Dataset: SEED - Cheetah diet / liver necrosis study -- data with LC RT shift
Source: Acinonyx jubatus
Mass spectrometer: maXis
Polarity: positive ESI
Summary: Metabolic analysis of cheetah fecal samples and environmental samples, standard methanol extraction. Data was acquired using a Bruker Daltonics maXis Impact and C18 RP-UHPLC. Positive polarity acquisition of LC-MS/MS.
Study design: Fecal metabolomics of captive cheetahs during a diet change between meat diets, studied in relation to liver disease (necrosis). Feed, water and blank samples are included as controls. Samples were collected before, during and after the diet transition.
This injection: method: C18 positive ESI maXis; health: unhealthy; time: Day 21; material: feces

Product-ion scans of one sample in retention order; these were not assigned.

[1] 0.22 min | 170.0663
(68.9826, 70%)
(69.9836, 9%)
(70.9799, 11%)
(82.0119, 5%)
(84.0806, 4%)
(84.9598, 100%)
(86.9926, 97%)
(87.9930, 12%)
(88.9541, 4%)
(88.9902, 8%)
(95.0619, 7%)
(96.9879, 12%)
(99.0279, 7%)
(100.0291, 5%)
(101.0266, 5%)
(102.9701, 4%)
(105.0034, 38%)
(106.0036, 5%)
(110.0086, 19%)
(110.0707, 5%)
(117.0409, 6%)
(118.0404, 4%)
(118.9210, 6%)
(123.0136, 10%)
(127.0215, 5%)
(128.0188, 16%)
(129.0199, 6%)
(136.9313, 7%)

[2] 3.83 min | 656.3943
(70.0645, 2%)
(116.0702, 2%)
(120.0809, 2%)
(129.1005, 2%)
(171.1123, 3%)
(173.0915, 4%)
(183.1485, 7%)
(211.1435, 3%)
(216.0982, 4%)
(230.1153, 3%)
(313.1506, 3%)
(441.3014, 4%)
(653.3333, 100%)
(654.3373, 41%)

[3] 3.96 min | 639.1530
(70.0625, 3%)
(86.0968, 2%)
(119.0467, 5%)
(129.0990, 3%)
(147.0444, 9%)
(157.1338, 2%)
(175.0378, 42%)
(176.0422, 4%)
(177.0559, 3%)
(180.1030, 10%)
(181.0493, 12%)
(182.0511, 3%)
(183.1471, 4%)
(186.1226, 4%)
(207.0643, 100%)
(208.0669, 10%)
(211.1442, 4%)
(213.0854, 4%)
(215.1374, 10%)
(216.1392, 2%)
(229.1542, 3%)
(271.0611, 2%)
(301.1509, 3%)
(303.1727, 4%)
(311.1665, 2%)
(326.1723, 2%)
(413.2384, 2%)
(594.3539, 3%)

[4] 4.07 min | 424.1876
(72.0797, 3%)
(110.0708, 5%)
(116.0726, 4%)
(120.0792, 8%)
(121.0916, 3%)
(124.0746, 25%)
(126.0904, 3%)
(147.1144, 4%)
(161.1301, 3%)
(162.0830, 5%)
(166.0878, 7%)
(174.0289, 3%)
(175.0869, 4%)
(180.1011, 100%)
(181.1054, 16%)
(194.0747, 3%)
(208.0941, 3%)
(211.0689, 3%)
(218.0453, 4%)
(245.0940, 3%)
(267.0958, 5%)
(298.0991, 4%)
(303.1680, 12%)
(328.2466, 5%)
(341.1143, 3%)
(382.1790, 3%)
(404.2440, 3%)
(408.2416, 3%)

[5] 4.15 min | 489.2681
(70.0639, 6%)
(86.0993, 7%)
(93.0692, 9%)
(126.0208, 12%)
(138.0885, 6%)
(139.0849, 7%)
(142.9378, 10%)
(147.1177, 6%)
(153.1027, 6%)
(162.0915, 8%)
(167.0731, 6%)
(180.1012, 100%)
(181.1037, 22%)
(185.0914, 34%)
(189.1276, 7%)
(199.1074, 44%)
(206.0827, 22%)
(206.1169, 9%)
(207.1350, 13%)
(247.1616, 6%)
(258.1088, 7%)
(271.2059, 8%)
(313.2130, 6%)
(347.1578, 37%)
(348.1661, 12%)
(364.1881, 14%)
(368.2436, 7%)
(369.1644, 9%)

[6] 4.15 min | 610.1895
(128.0707, 5%)
(131.0501, 5%)
(137.0605, 5%)
(155.0816, 4%)
(162.0666, 6%)
(163.0753, 8%)
(177.0541, 23%)
(179.0680, 18%)
(180.0761, 6%)
(180.1022, 13%)
(181.0490, 100%)
(182.0510, 8%)
(209.1274, 4%)
(236.0902, 4%)
(303.1743, 5%)
(333.2172, 5%)
(343.1636, 50%)
(344.1672, 15%)
(347.0176, 11%)
(465.2303, 5%)
(476.2407, 6%)
(485.1472, 11%)
(503.1609, 30%)
(504.1636, 5%)
(530.1843, 4%)
(607.3088, 18%)
(608.3176, 6%)
(610.1879, 16%)

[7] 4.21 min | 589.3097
(89.0603, 5%)
(138.0917, 6%)
(177.0529, 7%)
(180.1014, 11%)
(181.0477, 10%)
(243.1323, 5%)
(298.1264, 6%)
(299.1373, 26%)
(305.1528, 7%)
(343.1647, 4%)
(405.2038, 4%)
(422.2042, 31%)
(423.2085, 8%)
(436.2212, 11%)
(437.2272, 5%)
(454.2327, 6%)
(485.1494, 49%)
(486.1520, 20%)
(487.1563, 6%)
(503.1621, 100%)
(504.1628, 23%)
(505.1669, 16%)
(506.1655, 7%)
(559.2938, 6%)
(586.3071, 18%)
(586.8002, 11%)
(587.3097, 6%)
(589.3083, 41%)

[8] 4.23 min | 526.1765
(120.0813, 2%)
(148.0021, 3%)
(164.0702, 2%)
(180.1012, 7%)
(181.1147, 2%)
(196.9423, 5%)
(214.9541, 3%)
(232.9665, 4%)
(343.1449, 2%)
(351.1649, 3%)
(369.1704, 7%)
(370.1707, 3%)
(387.1831, 14%)
(403.1458, 2%)
(405.1881, 10%)
(406.2012, 3%)
(423.2011, 6%)
(425.1300, 2%)
(467.1353, 7%)
(468.1492, 3%)
(485.1511, 68%)
(486.1528, 16%)
(487.1520, 7%)
(503.1623, 100%)
(504.1634, 27%)
(505.1642, 9%)
(507.1522, 3%)
(521.1686, 6%)

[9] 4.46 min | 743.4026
(89.0582, 20%)
(113.0586, 7%)
(133.0849, 65%)
(137.0582, 6%)
(159.1145, 6%)
(177.1095, 14%)
(178.1145, 8%)
(180.1001, 16%)
(201.1231, 10%)
(215.1369, 6%)
(239.1427, 6%)
(243.1225, 6%)
(285.0720, 5%)
(287.1413, 7%)
(303.1699, 6%)
(327.2001, 6%)
(337.2439, 8%)
(393.2077, 6%)
(420.2283, 6%)
(462.2655, 9%)
(463.1864, 9%)
(518.1394, 6%)
(569.3104, 7%)
(740.3948, 18%)
(740.8922, 21%)
(741.3853, 10%)
(741.8978, 7%)
(743.4007, 100%)

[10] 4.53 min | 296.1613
(81.0575, 5%)
(96.0797, 10%)
(110.0591, 26%)
(111.0613, 7%)
(124.0752, 100%)
(125.0822, 46%)
(126.0875, 14%)
(136.0748, 34%)
(137.0781, 5%)
(147.1145, 6%)
(164.0687, 32%)
(180.0979, 6%)
(181.1057, 6%)
(210.1145, 6%)
(211.1227, 43%)
(212.1281, 25%)
(224.1290, 6%)
(225.1368, 20%)
(265.1406, 10%)
(269.1284, 6%)
(270.1337, 13%)
(271.1404, 13%)
(272.1477, 6%)
(282.1385, 6%)
(283.1433, 23%)
(284.1491, 8%)
(285.1585, 40%)
(286.1600, 10%)

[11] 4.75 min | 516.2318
(95.0868, 7%)
(126.0236, 8%)
(156.0775, 6%)
(257.1269, 12%)
(269.1234, 6%)
(275.1382, 12%)
(287.1339, 6%)
(288.1423, 6%)
(299.1352, 6%)
(300.1485, 9%)
(301.1534, 100%)
(302.1570, 13%)
(303.1295, 12%)
(327.1340, 7%)
(328.1407, 24%)
(329.1459, 23%)
(385.1855, 9%)
(393.1584, 6%)
(401.1662, 7%)
(413.1740, 12%)
(429.1649, 47%)
(430.1668, 8%)
(431.1811, 22%)
(432.1807, 7%)
(462.2671, 7%)
(480.2864, 7%)
(514.3138, 6%)
(516.2307, 42%)

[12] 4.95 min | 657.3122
(166.0842, 5%)
(180.1013, 100%)
(181.1053, 12%)
(208.0942, 14%)
(262.1025, 7%)
(280.1173, 15%)
(290.0978, 10%)
(301.1570, 8%)
(303.1681, 60%)
(304.1719, 9%)
(308.1102, 57%)
(309.1159, 13%)
(323.1651, 5%)
(355.2610, 7%)
(414.2012, 28%)
(415.2034, 6%)
(462.2644, 22%)
(465.2471, 5%)
(468.2227, 5%)
(469.2155, 7%)
(472.2097, 25%)
(483.2851, 6%)
(499.2317, 6%)
(514.2170, 9%)
(532.2246, 46%)
(533.2303, 10%)
(587.2794, 6%)
(623.2974, 14%)

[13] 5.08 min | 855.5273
(326.1738, 3%)
(355.2635, 4%)
(357.2266, 3%)
(373.2722, 5%)
(428.2093, 3%)
(431.2737, 10%)
(444.1852, 5%)
(445.2519, 6%)
(447.1339, 4%)
(447.1729, 4%)
(447.2697, 51%)
(448.2702, 9%)
(450.2722, 3%)
(465.2543, 19%)
(466.2655, 6%)
(483.2550, 15%)
(484.2590, 10%)
(545.2092, 3%)
(601.2258, 4%)
(837.5417, 3%)
(855.5269, 100%)

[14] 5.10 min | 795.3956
(70.0656, 8%)
(141.0168, 3%)
(183.1485, 5%)
(189.1654, 3%)
(211.1426, 4%)
(213.0867, 4%)
(233.1268, 3%)
(272.1768, 4%)
(279.1321, 100%)
(280.1350, 24%)
(281.1356, 3%)
(301.1493, 3%)
(324.2288, 7%)
(328.1098, 10%)
(378.2033, 4%)
(379.2047, 3%)
(398.1684, 4%)
(443.1360, 5%)
(447.1893, 4%)
(475.1723, 7%)
(511.1978, 3%)
(572.2420, 5%)
(590.2007, 3%)
(591.2106, 3%)
(609.3677, 3%)
(632.2607, 3%)
(685.3184, 3%)
(776.2938, 3%)

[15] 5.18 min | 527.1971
(159.1143, 13%)
(199.1478, 13%)
(213.1620, 15%)
(355.2603, 17%)
(393.2093, 66%)
(394.2065, 17%)
(395.2902, 14%)
(399.2122, 17%)
(401.0754, 19%)
(411.2217, 87%)
(412.2202, 50%)
(429.2298, 64%)
(430.2280, 13%)
(447.2368, 57%)
(448.2459, 20%)
(455.2970, 64%)
(456.3022, 16%)
(465.2516, 31%)
(472.3199, 16%)
(473.3058, 100%)
(474.3095, 26%)
(483.2618, 23%)
(484.2705, 13%)
(490.3317, 13%)
(491.1789, 13%)
(508.3422, 27%)
(509.1886, 17%)
(527.1990, 50%)

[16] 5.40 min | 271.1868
(195.1375, 18%)
(225.0443, 5%)
(271.1875, 100%)

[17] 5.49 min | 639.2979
(165.0883, 5%)
(180.1026, 7%)
(192.0991, 4%)
(301.1530, 100%)
(302.1577, 28%)
(303.1574, 6%)
(368.3603, 4%)
(371.1554, 4%)
(372.1700, 7%)
(413.1695, 7%)
(414.1885, 9%)
(429.1621, 6%)
(430.1708, 6%)
(431.1790, 57%)
(432.1844, 16%)
(456.2232, 4%)
(636.2671, 4%)
(637.2720, 6%)
(639.2987, 5%)

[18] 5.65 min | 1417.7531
(339.2673, 5%)
(357.2783, 100%)
(358.2810, 28%)
(359.2856, 3%)
(375.2887, 23%)
(376.2918, 7%)
(423.3613, 3%)
(441.3700, 5%)
(473.2566, 3%)
(749.5673, 4%)
(767.5819, 8%)
(768.5844, 4%)
(785.5916, 2%)
(847.5328, 5%)
(865.5487, 5%)
(866.5519, 3%)

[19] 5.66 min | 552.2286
(121.1005, 3%)
(135.1160, 4%)
(215.1796, 3%)
(287.1363, 3%)
(323.1537, 3%)
(357.2780, 8%)
(395.2242, 70%)
(396.2288, 16%)
(399.1121, 3%)
(413.2349, 100%)
(414.2378, 22%)
(415.2346, 4%)
(417.1190, 3%)
(431.2445, 31%)
(432.2509, 9%)
(449.2588, 6%)
(450.2611, 3%)
(493.1918, 80%)
(494.1947, 19%)
(495.1898, 10%)
(511.2018, 96%)
(512.2050, 29%)
(513.2021, 7%)
(529.2125, 82%)
(530.2133, 22%)
(531.2126, 10%)
(547.2241, 19%)
(548.2273, 5%)

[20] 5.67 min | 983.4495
(142.9397, 4%)
(357.2774, 17%)
(358.2793, 7%)
(397.2699, 56%)
(398.2746, 16%)
(413.2416, 4%)
(415.2783, 3%)
(493.1939, 4%)
(511.2039, 14%)
(512.2025, 2%)
(517.2178, 11%)
(529.2090, 33%)
(530.2160, 10%)
(531.2111, 4%)
(547.2223, 11%)
(548.2271, 2%)
(590.1593, 4%)
(787.5181, 10%)
(788.5119, 4%)
(867.4841, 3%)
(868.4717, 2%)
(885.4817, 100%)
(886.4849, 54%)
(887.4783, 19%)
(888.4830, 5%)
(909.4996, 2%)

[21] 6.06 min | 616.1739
(352.9453, 3%)
(371.1834, 4%)
(393.9751, 6%)
(405.1755, 3%)
(413.9855, 5%)
(415.9732, 3%)
(419.1610, 3%)
(420.1533, 4%)
(450.1667, 3%)
(451.1651, 3%)
(452.1783, 4%)
(476.0013, 5%)
(477.9896, 9%)
(490.2178, 3%)
(491.2264, 4%)
(492.2283, 4%)
(540.0016, 14%)
(555.1566, 5%)
(555.2719, 4%)
(557.1660, 35%)
(558.0140, 8%)
(558.1670, 19%)
(558.2335, 3%)
(573.2773, 5%)
(614.1746, 9%)
(616.1741, 100%)

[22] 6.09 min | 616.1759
(299.1416, 5%)
(351.9552, 5%)
(431.1969, 6%)
(450.1627, 5%)
(451.1695, 16%)
(475.9964, 5%)
(477.9841, 9%)
(498.1493, 5%)
(539.9989, 16%)
(555.1664, 5%)
(557.1636, 35%)
(558.1639, 15%)
(613.2814, 5%)
(614.1816, 9%)
(616.1752, 100%)

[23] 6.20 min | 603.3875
(137.1349, 6%)
(139.1494, 3%)
(151.0744, 27%)
(152.0740, 4%)
(165.0909, 100%)
(166.0936, 14%)
(175.0729, 16%)
(177.0915, 3%)
(185.1308, 3%)
(205.1188, 5%)
(206.1279, 4%)
(217.1211, 4%)
(309.0906, 4%)
(371.2859, 6%)
(427.3570, 25%)
(428.3611, 10%)
(429.3638, 4%)
(439.3589, 4%)
(559.3278, 15%)
(560.3342, 13%)
(577.3378, 42%)
(578.3416, 21%)
(579.3495, 7%)
(583.2943, 3%)
(585.3840, 4%)
(595.3536, 9%)
(596.3625, 4%)
(601.2947, 4%)

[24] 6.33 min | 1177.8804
(339.2674, 7%)
(357.2779, 100%)
(358.2812, 29%)
(359.2842, 4%)
(375.2881, 19%)
(376.2916, 5%)
(393.2988, 2%)
(767.5794, 3%)
(785.5895, 15%)
(786.5931, 8%)
(787.5965, 2%)

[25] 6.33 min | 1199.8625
(413.2656, 2%)
(415.2807, 100%)
(416.2840, 27%)
(417.2878, 4%)
(433.2911, 13%)
(434.2944, 3%)
(807.5713, 18%)
(808.5747, 10%)
(809.5783, 3%)

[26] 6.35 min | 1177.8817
(339.2674, 6%)
(357.2780, 100%)
(358.2812, 26%)
(359.2845, 4%)
(375.2884, 17%)
(376.2921, 4%)
(767.5795, 2%)
(785.5898, 11%)
(786.5927, 6%)

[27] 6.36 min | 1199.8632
(413.2650, 11%)
(414.2683, 3%)
(415.2807, 100%)
(416.2844, 26%)
(417.2872, 4%)
(433.2909, 13%)
(434.2938, 4%)
(807.5704, 15%)
(808.5747, 8%)
(809.5787, 2%)

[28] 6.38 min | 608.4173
(147.1179, 6%)
(151.1528, 5%)
(165.0898, 100%)
(166.0948, 18%)
(206.1344, 4%)
(221.1546, 7%)
(267.1233, 4%)
(356.2629, 4%)
(357.2760, 37%)
(358.2775, 12%)
(410.2556, 6%)
(410.7534, 5%)
(429.2337, 10%)
(430.2304, 4%)
(431.2422, 15%)
(447.2462, 15%)
(448.2444, 5%)
(449.2614, 16%)
(465.2469, 11%)
(468.2712, 4%)
(495.2138, 4%)

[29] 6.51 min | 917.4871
(917.3627, 2%)
(917.4839, 100%)

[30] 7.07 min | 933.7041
(337.2041, 38%)
(338.2083, 7%)
(343.2219, 10%)
(355.2146, 100%)
(356.2186, 21%)
(357.2192, 3%)
(373.2260, 5%)
(635.4539, 91%)
(636.4570, 38%)
(637.4586, 8%)

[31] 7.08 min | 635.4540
(225.0767, 2%)
(243.0892, 3%)
(261.1008, 3%)
(319.1936, 10%)
(320.1971, 3%)
(337.2046, 74%)
(338.2063, 16%)
(339.2050, 2%)
(355.2148, 100%)
(356.2180, 20%)
(357.2163, 3%)
(373.2258, 6%)
(635.4477, 6%)

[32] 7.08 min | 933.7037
(337.2043, 43%)
(338.2079, 10%)
(339.1870, 3%)
(341.1910, 2%)
(343.2196, 7%)
(355.2143, 94%)
(356.2177, 13%)
(357.2167, 4%)
(373.2230, 8%)
(635.4540, 100%)
(636.4561, 34%)
(637.4606, 7%)

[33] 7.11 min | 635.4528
(261.1032, 11%)
(319.1875, 10%)
(335.1297, 5%)
(337.2027, 71%)
(338.2053, 26%)
(339.2032, 9%)
(343.2206, 9%)
(355.2147, 100%)
(356.2190, 25%)
(359.2119, 5%)
(373.2219, 15%)
(374.2266, 5%)
(635.4554, 8%)

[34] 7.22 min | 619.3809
(251.1754, 5%)
(253.1937, 9%)
(255.2124, 8%)
(269.9356, 6%)
(282.2328, 4%)
(289.9438, 5%)
(290.9253, 6%)
(291.9373, 5%)
(309.9523, 4%)
(329.9591, 4%)
(331.9531, 10%)
(351.9552, 8%)
(353.9545, 5%)
(379.2990, 4%)
(391.9704, 4%)
(393.9673, 17%)
(395.9633, 4%)
(413.9781, 13%)
(415.9723, 12%)
(439.3204, 15%)
(455.9870, 22%)
(457.9840, 7%)
(475.9917, 20%)
(477.9870, 35%)
(539.9413, 5%)
(540.0048, 100%)
(541.0064, 7%)
(558.0132, 37%)

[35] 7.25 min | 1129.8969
(149.1329, 4%)
(163.1470, 2%)
(169.1212, 3%)
(177.1621, 4%)
(195.1400, 6%)
(209.1515, 3%)
(223.1692, 3%)
(245.2261, 3%)
(249.1824, 3%)
(263.2000, 3%)
(323.2714, 5%)
(341.2810, 15%)
(342.2849, 3%)
(359.2936, 100%)
(360.2963, 26%)
(361.3009, 5%)

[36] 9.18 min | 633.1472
(123.0429, 3%)
(193.0851, 4%)
(197.0787, 3%)
(223.0641, 4%)
(224.0609, 3%)
(225.0401, 4%)
(299.0617, 4%)
(301.0661, 4%)
(355.0680, 4%)
(357.0639, 9%)
(631.4632, 6%)
(633.1499, 100%)

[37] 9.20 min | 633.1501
(73.0474, 2%)
(123.0397, 2%)
(209.0782, 3%)
(224.0629, 2%)
(225.0412, 10%)
(267.1212, 2%)
(277.1403, 2%)
(285.0091, 3%)
(286.0056, 2%)
(287.0069, 2%)
(299.0598, 3%)
(300.0671, 3%)
(309.1623, 2%)
(355.0687, 5%)
(356.0694, 5%)
(357.0665, 10%)
(358.0774, 4%)
(359.0580, 2%)
(361.0333, 3%)
(631.4515, 2%)
(633.1486, 100%)

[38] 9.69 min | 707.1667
(223.0658, 4%)
(281.0531, 2%)
(285.0105, 2%)
(355.0674, 5%)
(356.0738, 2%)
(357.0672, 5%)
(361.0245, 4%)
(707.1668, 100%)

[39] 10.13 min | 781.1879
(73.0452, 2%)
(167.0524, 2%)
(197.0801, 2%)
(223.0648, 5%)
(224.0620, 3%)
(225.0425, 4%)
(266.9992, 2%)
(281.0491, 4%)
(283.0486, 3%)
(285.0106, 4%)
(286.0061, 3%)
(299.0585, 6%)
(300.0666, 7%)
(301.0606, 3%)
(343.0201, 2%)
(355.0706, 11%)
(356.0716, 7%)
(357.0709, 9%)
(358.0679, 4%)
(359.0238, 4%)
(360.0300, 2%)
(361.0258, 6%)
(371.0988, 3%)
(372.1017, 2%)
(373.0942, 3%)
(416.0409, 2%)
(431.0821, 3%)
(781.1851, 100%)

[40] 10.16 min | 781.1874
(80.9471, 6%)
(95.0836, 5%)
(111.0049, 5%)
(193.0836, 6%)
(197.0782, 6%)
(209.0808, 6%)
(223.0635, 18%)
(281.0521, 7%)
(282.0301, 5%)
(299.0599, 9%)
(300.0686, 7%)
(301.0598, 8%)
(341.0133, 5%)
(355.0718, 13%)
(356.0682, 10%)
(357.0694, 19%)
(359.0297, 8%)
(361.0304, 5%)
(371.1023, 6%)
(781.1890, 100%)

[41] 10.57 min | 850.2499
(73.0469, 5%)
(167.0547, 6%)
(223.0637, 22%)
(224.0611, 4%)
(239.0949, 6%)
(281.0508, 12%)
(282.0526, 4%)
(285.0088, 15%)
(286.0090, 4%)
(297.0854, 5%)
(299.0616, 26%)
(300.0608, 7%)
(301.0612, 5%)
(341.0177, 12%)
(342.0153, 3%)
(355.0694, 100%)
(356.0699, 32%)
(357.0687, 17%)
(359.0299, 28%)
(360.0261, 7%)
(361.0305, 9%)
(371.1024, 36%)
(372.1041, 15%)
(415.0343, 4%)
(429.0883, 24%)
(430.0883, 11%)
(431.0872, 4%)
(445.1189, 5%)

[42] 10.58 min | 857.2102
(150.0520, 5%)
(223.0631, 7%)
(224.0653, 8%)
(281.0498, 5%)
(301.0621, 11%)
(355.0726, 13%)
(356.0690, 13%)
(357.0659, 18%)
(357.1530, 11%)
(358.0761, 11%)
(359.0635, 6%)
(360.0228, 5%)
(361.0247, 5%)
(371.0923, 8%)
(372.1035, 9%)
(373.0984, 7%)
(855.2053, 100%)
(857.2090, 72%)

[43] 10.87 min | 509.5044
(81.0741, 5%)
(123.0408, 16%)
(123.0797, 6%)
(163.0708, 7%)
(195.0952, 7%)
(211.0898, 6%)
(221.1121, 9%)
(226.2165, 28%)
(227.2184, 5%)
(253.2645, 11%)
(254.2488, 100%)
(255.2484, 14%)
(261.1476, 6%)
(271.2728, 7%)
(277.1414, 6%)
(278.1379, 5%)
(281.2931, 10%)
(282.2801, 96%)
(283.2823, 23%)
(299.3015, 18%)
(307.1471, 6%)
(310.3095, 20%)
(318.7930, 11%)
(327.3384, 8%)
(339.1424, 9%)
(379.8081, 9%)
(507.3282, 13%)

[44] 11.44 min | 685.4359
(685.4360, 100%)

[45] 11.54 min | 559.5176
(132.9863, 6%)
(137.0576, 4%)
(193.0812, 9%)
(209.1174, 4%)
(226.9493, 5%)
(237.1095, 6%)
(283.1201, 5%)
(335.1842, 6%)
(359.2299, 4%)
(557.2650, 6%)
(557.4884, 8%)
(559.5196, 100%)

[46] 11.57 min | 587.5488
(123.0399, 7%)
(137.0234, 6%)
(137.0565, 7%)
(158.9631, 7%)
(183.0645, 5%)
(198.0831, 5%)
(216.9217, 5%)
(237.1095, 6%)
(297.1327, 5%)
(587.5508, 100%)

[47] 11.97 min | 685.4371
(132.9840, 5%)
(137.0597, 8%)
(158.9645, 13%)
(177.0096, 5%)
(179.0724, 5%)
(181.0801, 5%)
(197.0807, 6%)
(209.0786, 5%)
(226.9516, 7%)
(267.1218, 6%)
(295.1512, 5%)
(323.1503, 6%)
(499.3166, 5%)
(683.4207, 5%)
(683.6358, 7%)
(685.4349, 100%)

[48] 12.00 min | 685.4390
(132.9884, 6%)
(158.9657, 8%)
(181.0835, 6%)
(216.9199, 12%)
(226.9483, 10%)
(251.1238, 6%)
(281.1358, 6%)
(295.1543, 5%)
(483.2581, 5%)
(683.4859, 5%)
(685.4389, 100%)

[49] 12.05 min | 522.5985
(80.9492, 6%)
(90.9776, 12%)
(181.0847, 4%)
(184.8889, 3%)
(191.0654, 4%)
(195.1013, 4%)
(205.0810, 4%)
(293.1388, 3%)
(298.3456, 5%)
(522.5991, 100%)

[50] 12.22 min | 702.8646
(90.9767, 10%)
(158.9639, 22%)
(216.9205, 2%)
(226.9520, 100%)
(228.9580, 2%)
(280.8956, 5%)
(282.8916, 3%)
(294.9416, 5%)
(296.8605, 2%)
(306.8942, 2%)
(362.9265, 14%)
(430.8445, 2%)
(430.9147, 4%)
